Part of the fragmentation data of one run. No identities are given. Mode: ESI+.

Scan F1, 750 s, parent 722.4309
Mz = np.array([184.047,722.430,705.552])
intensity = np.array([100,20,14])

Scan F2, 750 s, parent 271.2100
Mz = np.array([215.158,159.091,253.219])
intensity = np.array([100,38,11])

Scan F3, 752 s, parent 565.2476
Mz = np.array([509.251,335.140,271.199,453.132,279.146])
intensity = np.array([100,16,10,7,6])

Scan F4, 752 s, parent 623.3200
Mz = np.array([623.318,434.158,433.155,435.161,244.998,377.092,147.117,378.096,148.120,295.110,321.030,296.114,566.253])
intensity = np.array([100,74,46,12,9,8,8,7,5,4,4,3,3])

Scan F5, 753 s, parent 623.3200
Mz = np.array([567.336,566.344,434.243,510.313,433.220,511.289,336.221,272.259,335.225,565.334,435.223,509.295,271.231,337.245])
intensity = np.array([100,88,53,39,36,32,18,14,11,11,10,10,9,8])

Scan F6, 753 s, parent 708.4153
Mz = np.array([621.575,648.645,620.835,622.427,478.079,691.661,623.326,364.251,661.634,325.159,365.428,463.323,482.461,501.414])
intensity = np.array([100,63,54,51,41,28,28,27,26,25,24,22,22,22])

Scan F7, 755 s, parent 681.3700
Mz = np.array([622.358,621.374,663.549,551.384,593.332,623.464,639.481,664.643,423.305,437.248,251.135,591.707,645.637,673.130])
intensity = np.array([100,97,65,63,33,28,28,24,21,20,18,16,16,15])

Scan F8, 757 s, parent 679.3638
Mz = np.array([662.549,184.098,661.481,549.425,619.221,591.378,617.399,335.217,449.455,489.050,380.282,491.322,635.493,377.293])
intensity = np.array([100,73,64,33,29,27,24,23,21,21,20,19,15,15])

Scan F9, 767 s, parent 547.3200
Mz = np.array([529.414,530.446,417.322,487.396,503.475,311.169,511.429,459.384,528.503,489.440,501.314,237.241,512.399,485.534])
intensity = np.array([100,44,23,17,12,12,11,11,11,10,9,8,7,5])

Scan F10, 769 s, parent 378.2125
Mz = np.array([360.287,99.056,115.154,113.097,361.245,157.097,248.228,359.383,101.046,123.146,111.104,97.110,141.098,318.197])
intensity = np.array([100,79,79,67,59,46,44,41,40,38,35,34,33,32])

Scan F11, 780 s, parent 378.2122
Mz = np.array([360.289,99.073,361.199,248.197,115.118,123.129,101.139,141.118,113.027,97.125,137.104,359.379,157.164,318.281])
intensity = np.array([100,68,55,54,49,43,39,37,36,32,32,27,26,21])

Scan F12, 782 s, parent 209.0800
Mz = np.array([191.017,149.040,167.003,151.133])
intensity = np.array([100,97,52,7])

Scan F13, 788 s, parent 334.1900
Mz = np.array([317.159,316.235,97.079,274.106,299.225,99.045,169.089,171.136,115.134,113.114,204.180,149.098,109.077,276.175])
intensity = np.array([100,59,30,19,18,17,17,17,16,15,11,10,8,7])

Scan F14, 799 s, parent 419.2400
Mz = np.array([127.057,275.101,401.323,293.154,85.112,363.181,402.294,383.292,289.294,359.343,261.037,141.142,361.258,331.365])
intensity = np.array([100,83,41,38,30,18,11,9,9,7,7,6,6,6])

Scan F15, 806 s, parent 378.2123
Mz = np.array([360.305,361.310,115.091,99.098,248.159,157.024,113.013,95.130,101.051,318.261,141.096,343.203,111.143,176.074])
intensity = np.array([100,82,77,64,60,47,39,35,30,27,23,23,23,16])

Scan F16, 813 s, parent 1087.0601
Mz = np.array([1015.280,1069.832,1028.048,568.480,1068.708,533.094,475.274,818.874,699.717,1026.806,967.778,573.379,1004.389,993.840])
intensity = np.array([100,82,72,62,59,50,46,45,45,43,43,43,39,38])

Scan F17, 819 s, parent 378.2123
Mz = np.array([360.269,361.305,115.141,248.251,113.081,123.094,318.291,101.137,157.100,95.128,142.172,171.123,359.414,290.302])
intensity = np.array([100,74,43,36,35,34,30,27,25,21,19,19,18,17])

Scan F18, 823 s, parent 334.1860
Mz = np.array([317.169,316.247,157.080,167.138,99.086,97.122,171.015,115.137,101.051,149.058,169.112,299.272,274.203,123.104])
intensity = np.array([100,61,38,34,34,32,28,27,27,26,24,19,19,15])

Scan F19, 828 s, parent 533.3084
Mz = np.array([515.424,516.312,473.417,524.871,403.299,445.471,475.348,514.528,497.368,343.246,498.283,457.370,487.412,488.427])
intensity = np.array([100,37,29,28,21,17,16,15,11,11,11,10,9,9])

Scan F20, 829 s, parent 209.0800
Mz = np.array([191.047,149.034,167.032,151.136])
intensity = np.array([100,85,47,5])

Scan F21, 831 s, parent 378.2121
Mz = np.array([360.293,361.161,99.012,113.084,157.087,97.018,141.050,123.166,359.662,318.148,101.106,248.159,231.183,111.051])
intensity = np.array([100,67,42,39,36,35,35,34,33,27,26,25,18,17])

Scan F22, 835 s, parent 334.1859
Mz = np.array([316.145,317.186,169.115,171.104,123.107,97.102,167.152,109.079,274.201,125.124,111.103,113.063,299.179,115.077])
intensity = np.array([100,88,30,29,21,20,18,16,16,15,15,15,13,12])

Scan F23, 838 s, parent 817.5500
Mz = np.array([799.501,687.594,757.590,759.575,800.811,729.450,327.286,503.013,631.432,773.447,585.549,471.251,685.350,643.529])
intensity = np.array([100,92,72,56,54,48,29,29,29,25,25,24,23,23])

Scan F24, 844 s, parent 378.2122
Mz = np.array([360.324,99.129,361.254,157.056,115.103,123.164,113.044,97.088,248.160,141.137,343.399,111.126,109.106,311.269])
intensity = np.array([100,68,63,53,45,44,40,36,28,24,23,19,16,15])

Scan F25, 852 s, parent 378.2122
Mz = np.array([360.252,361.239,248.228,157.117,115.095,97.114,123.053,113.096,141.148,101.106,359.349,343.286,111.115,231.132])
intensity = np.array([100,67,55,47,42,41,37,34,33,27,25,21,19,19])

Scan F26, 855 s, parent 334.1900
Mz = np.array([317.240,316.223,115.102,157.083,101.072,149.167,274.291,99.092,171.197,113.125,109.136,97.111,299.288,127.047])
intensity = np.array([100,99,38,38,37,30,27,25,23,22,19,16,16,13])

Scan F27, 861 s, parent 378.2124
Mz = np.array([360.129,99.052,361.175,115.112,97.107,141.151,157.175,123.021,248.212,113.134,343.328,111.131,155.004,318.335])
intensity = np.array([100,72,49,41,40,36,35,34,30,26,22,19,18,17])

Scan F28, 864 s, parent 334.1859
Mz = np.array([316.185,317.168,274.112,113.145,299.295,169.140,99.056,171.182,149.099,123.113,276.238,141.111,257.241,155.172])
intensity = np.array([100,94,47,33,26,23,19,19,17,15,14,14,12,12])

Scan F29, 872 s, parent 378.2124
Mz = np.array([99.111,360.330,115.081,361.145,157.056,113.146,248.210,111.110,97.059,123.080,141.140,318.167,155.112,230.995])
intensity = np.array([100,94,93,87,59,57,57,54,51,50,45,43,40,23])

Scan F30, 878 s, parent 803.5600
Mz = np.array([219.199,220.165,786.585,221.181,785.500,203.136,730.566,204.144,729.742])
intensity = np.array([100,79,40,16,11,7,6,5,5])

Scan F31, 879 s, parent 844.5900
Mz = np.array([785.561,826.489,664.494,495.451,809.641,783.874,825.677,827.569,759.428,520.663,757.624,625.933,782.654,781.611])
intensity = np.array([100,94,69,55,54,50,49,45,45,44,43,41,41,40])

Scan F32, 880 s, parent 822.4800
Mz = np.array([604.319,386.163,804.663,762.630,549.584,766.567,518.384,763.657,691.812])
intensity = np.array([100,12,10,8,5,5,5,5,4])

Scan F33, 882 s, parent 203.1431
Mz = np.array([161.044,143.089,185.192,121.112,161.978,145.109,129.102,105.016,157.136,131.058,179.012,123.129,174.171,188.151])
intensity = np.array([100,76,43,28,24,22,15,11,11,9,7,6,6,5])

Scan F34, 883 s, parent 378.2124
Mz = np.array([360.287,361.222,97.106,111.102,123.151,115.041,99.099,141.053,248.181,359.297,157.192,332.267,113.066,137.090])
intensity = np.array([100,66,56,46,46,43,39,37,34,32,31,28,27,26])

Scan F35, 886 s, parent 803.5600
Mz = np.array([219.175,220.178,221.181,123.042,106.020,656.265,669.614])
intensity = np.array([100,80,19,4,4,4,4])

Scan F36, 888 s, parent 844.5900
Mz = np.array([826.779,724.730,714.672,573.661,713.731,482.208,570.630,785.640,222.019,784.713,809.638,574.406,384.402,827.826])
intensity = np.array([100,41,35,30,29,26,25,23,22,21,18,18,17,17])

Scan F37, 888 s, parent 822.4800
Mz = np.array([604.447,763.722,804.709,735.691,766.576,692.495,551.607,702.683,518.483,764.658,762.620,794.627,803.991,386.178])
intensity = np.array([100,25,19,18,17,15,15,14,13,11,11,9,9,9])

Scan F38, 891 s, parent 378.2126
Mz = np.array([360.253,99.019,361.156,115.104,141.005,113.068,123.124,248.229,318.252,157.032,111.138,95.068,155.083,101.049])
intensity = np.array([100,91,73,55,45,45,37,35,29,29,29,23,22,21])

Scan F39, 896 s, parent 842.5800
Mz = np.array([824.789,755.457,782.656,807.803,825.902,657.877,824.048,783.595,609.629,564.354,516.336,726.624,599.854,519.447])
intensity = np.array([100,40,36,34,27,25,24,23,23,22,21,21,20,19])

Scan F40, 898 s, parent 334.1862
Mz = np.array([317.170,316.207,169.139,171.162,157.132,299.250,149.092,274.211,113.097,204.082,109.116,99.094,123.143,315.371])
intensity = np.array([100,77,33,30,28,26,26,24,22,22,21,19,18,16])

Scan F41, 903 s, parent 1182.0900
Mz = np.array([1165.186,601.195,673.249,701.325,573.216,1182.087,888.797,477.273,1164.146,1051.734,1122.146,1081.626,1138.597,1137.738])
intensity = np.array([100,52,52,49,32,26,20,17,17,16,14,14,12,12])

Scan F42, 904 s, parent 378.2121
Mz = np.array([360.288,248.225,361.241,99.059,113.147,123.090,115.101,157.141,318.043,101.052,141.085,359.391,111.129,142.059])
intensity = np.array([100,49,47,41,41,39,36,32,27,27,26,20,18,17])

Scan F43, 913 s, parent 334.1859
Mz = np.array([317.207,316.263,171.189,169.108,101.117,97.071,113.148,299.282,99.114,108.957,149.129,157.146,292.321,306.331])
intensity = np.array([100,93,43,41,34,28,26,24,20,20,16,14,14,14])

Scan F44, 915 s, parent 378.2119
Mz = np.array([360.307,361.320,115.093,99.071,97.132,248.188,113.096,157.133,141.115,359.426,318.241,343.233,155.175,111.069])
intensity = np.array([100,59,42,41,39,36,30,27,25,20,18,17,17,11])

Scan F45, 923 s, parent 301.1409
Mz = np.array([283.264,301.144,241.103,259.281,284.136,245.254,255.236,243.171,109.102,197.220,201.239,265.284,195.073,273.273])
intensity = np.array([100,54,30,27,26,23,21,18,16,16,16,12,11,11])

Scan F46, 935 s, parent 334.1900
Mz = np.array([316.366,317.313,115.155,101.114,171.168,113.107,169.140,274.241,299.278,149.159,157.121,167.132,99.119,276.122])
intensity = np.array([100,97,35,33,31,29,26,21,21,17,15,15,14,14])

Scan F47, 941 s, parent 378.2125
Mz = np.array([360.249,99.102,115.064,361.140,123.137,157.022,141.164,113.086,248.115,343.312,359.360,101.114,111.068,137.124])
intensity = np.array([100,88,80,76,57,52,46,41,39,35,34,33,29,27])

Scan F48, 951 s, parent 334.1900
Mz = np.array([316.191,101.060,99.044,109.065,97.065,113.060,169.085,115.076,215.127,131.070,274.178,316.230,123.081,111.080])
intensity = np.array([100,87,86,81,80,73,69,63,61,59,56,56,45,43])

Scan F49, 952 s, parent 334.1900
Mz = np.array([317.287,316.309,115.110,299.249,169.158,101.077,113.026,171.101,149.068,271.224,141.125,95.133,274.230,298.207])
intensity = np.array([100,92,47,45,42,40,32,31,24,17,17,13,13,12])

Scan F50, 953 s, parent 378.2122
Mz = np.array([360.317,115.138,361.328,248.092,99.042,157.191,113.111,359.408,318.048,141.114,101.113,155.165,95.059,109.136])
intensity = np.array([100,47,45,37,33,31,30,29,29,28,25,16,15,14])

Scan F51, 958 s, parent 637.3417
Mz = np.array([431.200,375.133,367.218,581.306,311.130,353.177,385.218,337.247,417.174])
intensity = np.array([100,43,12,11,5,5,5,5,4])

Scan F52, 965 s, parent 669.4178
Mz = np.array([611.329,651.594,309.340,539.475,609.328,581.187,367.317,613.465,481.362,267.274,425.252,595.345,351.302,634.279])
intensity = np.array([100,78,53,50,39,31,27,27,24,23,21,20,19,18])

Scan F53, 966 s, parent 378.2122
Mz = np.array([360.357,361.247,99.091,248.251,115.069,157.157,101.040,113.117,137.152,111.134,123.150,141.110,359.398,318.268])
intensity = np.array([100,78,75,60,49,39,37,34,31,30,30,29,27,27])

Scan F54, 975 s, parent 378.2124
Mz = np.array([360.273,361.276,99.102,157.156,97.056,123.100,141.019,248.243,359.363,342.343,155.135,137.141,318.257,231.198])
intensity = np.array([100,45,35,28,26,26,25,21,14,14,12,11,10,9])

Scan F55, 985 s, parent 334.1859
Mz = np.array([317.197,316.186,97.122,169.180,149.164,109.068,299.200,171.105,274.194,115.075,167.153,288.244,271.108,204.032])
intensity = np.array([100,72,27,26,24,22,21,20,19,17,17,14,13,13])

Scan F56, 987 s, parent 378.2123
Mz = np.array([360.257,115.131,97.136,361.263,157.026,141.175,123.138,248.190,99.092,101.039,359.357,111.139,113.125,142.118])
intensity = np.array([100,59,57,53,51,50,47,45,45,35,26,24,20,20])

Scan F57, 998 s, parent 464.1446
Mz = np.array([343.016,361.027,431.090,149.045,359.030,360.028,341.022,114.905,119.146,178.183])
intensity = np.array([100,92,35,24,18,16,15,7,7,7])

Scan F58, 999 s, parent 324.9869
Mz = np.array([307.272,265.026,279.250,123.123,306.276,267.183,289.305,137.177,181.117,167.149,210.767,278.228,195.220,283.337])
intensity = np.array([100,41,23,19,19,16,16,13,13,11,11,10,10,10])

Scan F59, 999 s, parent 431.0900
Mz = np.array([343.040,342.096,361.047,341.067,360.062,359.055])
intensity = np.array([100,40,27,23,10,5])

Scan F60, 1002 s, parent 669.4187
Mz = np.array([499.240,555.304,500.245,556.307,549.485,611.364,123.042,612.370,571.460,444.168,276.072,364.864,359.373,400.240])
intensity = np.array([100,72,37,22,16,15,11,9,5,5,5,5,4,4])

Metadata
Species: Homo sapiens
Mass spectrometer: LTQ Orbitrap Velos
Study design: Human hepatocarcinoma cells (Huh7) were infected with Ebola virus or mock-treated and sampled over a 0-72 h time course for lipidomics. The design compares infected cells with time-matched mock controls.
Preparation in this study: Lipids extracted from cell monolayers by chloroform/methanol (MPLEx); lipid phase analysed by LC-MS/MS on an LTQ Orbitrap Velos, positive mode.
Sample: material: hepatocarcinoma cell line cells; method: lipidomics LC-MS/MS positive mode, LTQ Orbitrap Velos; time: 0 h; treatment: mock infection (no virus); extract: chloroform/methanol lipid phase (MPLEx)
Project: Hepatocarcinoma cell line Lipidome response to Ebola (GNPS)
